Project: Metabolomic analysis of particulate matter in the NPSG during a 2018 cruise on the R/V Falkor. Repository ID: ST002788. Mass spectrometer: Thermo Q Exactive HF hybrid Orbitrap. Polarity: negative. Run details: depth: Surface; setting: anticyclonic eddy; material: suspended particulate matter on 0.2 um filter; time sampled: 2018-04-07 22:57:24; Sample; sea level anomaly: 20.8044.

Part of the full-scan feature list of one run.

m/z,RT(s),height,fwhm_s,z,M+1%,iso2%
60.974,411,1.3e5,5,-,-,-
127.075,411,1.0e5,10,-,-,-
219.087,412,4.2e5,115,-,-,-
157.015,413,1.1e5,21,-,-,-
166.050,413,1.0e5,8,-,-,-
293.176,414,1.3e5,9,-,-,-
100.039,414,1.2e5,11,-,-,-
99.019,414,1.0e5,5,-,-,-
60.957,414,2.1e5,14,-,-,-
304.921,414,1.2e5,15,-,-,-
120.056,415,6.9e5,4,-,-,-
130.040,415,6.1e5,5,-,-,-
61.017,415,5.9e5,7,-,-,-
131.035,415,5.6e5,8,-,-,-
171.067,415,4.9e5,4,-,-,-
105.045,415,4.2e5,9,-,-,-
157.051,415,3.8e5,4,-,-,-
134.035,415,3.8e5,7,-,-,-
121.051,415,3.6e5,8,-,-,-
189.077,415,2.9e5,29,-,-,-
60.979,415,2.3e5,17,-,-,-
90.009,415,1.7e5,5,-,-,-
138.066,415,1.6e5,27,-,-,-
96.056,415,1.4e5,16,-,-,-
172.957,416,3.0e5,93,-,-,-
84.008,416,1.3e5,10,-,-,-
243.087,416,1.1e5,30,-,-,-
60.974,417,2.1e5,21,-,-,-
102.055,417,1.4e5,15,-,-,-
137.940,417,1.2e5,22,-,-,-
235.082,417,1.1e5,21,-,-,-
151.039,417,8.4e4,11,-,-,-
60.870,418,6.1e5,7,-,-,-
129.018,418,3.2e5,101,-,-,-
60.967,418,2.9e5,6,-,-,-
61.009,418,1.3e5,6,-,-,-
151.025,418,1.1e5,13,-,-,-
117.091,418,1.1e5,11,-,-,-
116.071,419,2.0e5,15,-,-,-
123.901,419,1.9e5,46,-,-,-
165.019,419,1.7e5,52,-,-,-
116.927,419,1.2e5,31,-,-,-
375.203,419,1.1e5,12,-,-,-
166.050,419,9.5e4,11,-,-,-
61.036,420,2.3e5,18,-,-,-
227.363,420,1.9e5,29,-,-,-
257.140,421,1.3e5,10,-,-,-
199.097,421,1.1e5,23,-,-,-
213.073,421,1.1e5,5,-,-,-
191.092,422,1.4e5,11,-,-,-
60.975,423,1.7e5,6,-,-,-
61.009,423,1.7e5,12,-,-,-
95.024,423,1.3e5,4,-,-,-
198.078,423,1.2e5,6,-,-,-
83.049,423,1.1e5,21,-,-,-
84.008,423,8.6e4,4,-,-,-
233.103,424,2.6e5,105,-,-,-
263.114,424,2.3e5,46,-,-,-
111.055,424,1.7e5,5,-,-,-
247.119,424,9.5e4,5,-,-,-
182.955,424,9.1e4,12,-,-,-
61.027,424,2.9e5,32,-,-,-
141.965,424,2.0e5,9,-,-,-
261.098,425,1.5e5,13,-,-,-
249.098,425,1.1e5,27,-,-,-
285.135,425,1.0e5,12,-,-,-
100.039,425,9.1e4,8,-,-,-
105.935,426,1.1e5,11,-,-,-
148.961,426,8.8e4,7,-,-,-
124.121,427,2.2e5,16,-,-,-
121.028,427,1.7e5,36,-,-,-
101.034,427,1.4e5,21,-,-,-
142.962,428,1.7e5,84,-,-,-
203.056,429,1.1e5,5,-,-,-
214.081,429,1.0e5,9,-,-,-
145.051,430,6.1e5,6,-,-,-
92.024,430,3.8e5,7,-,-,-
136.051,430,3.6e5,5,-,-,-
150.066,430,3.6e5,5,-,-,-
123.055,430,3.0e5,21,-,-,-
144.056,430,1.6e5,16,-,-,-
108.019,430,1.5e5,6,-,-,-
155.999,430,1.2e5,10,-,-,-
131.035,431,5.4e5,4,-,-,-
118.040,431,4.6e5,5,-,-,-
65.013,431,4.4e5,5,-,-,-
171.067,431,4.2e5,5,-,-,-
105.045,431,3.8e5,6,-,-,-
121.051,431,3.4e5,17,-,-,-
157.051,431,3.2e5,5,-,-,-
163.062,431,3.1e5,9,-,-,-
175.061,431,2.9e5,26,-,-,-
133.051,431,2.6e5,5,-,-,-
186.078,431,2.3e5,9,-,-,-
90.009,431,2.0e5,5,-,-,-
147.067,431,2.0e5,9,-,-,-
110.035,431,1.9e5,9,-,-,-
162.067,431,1.8e5,28,-,-,-
156.942,431,1.8e5,20,-,-,-
238.949,431,1.6e5,53,-,-,-
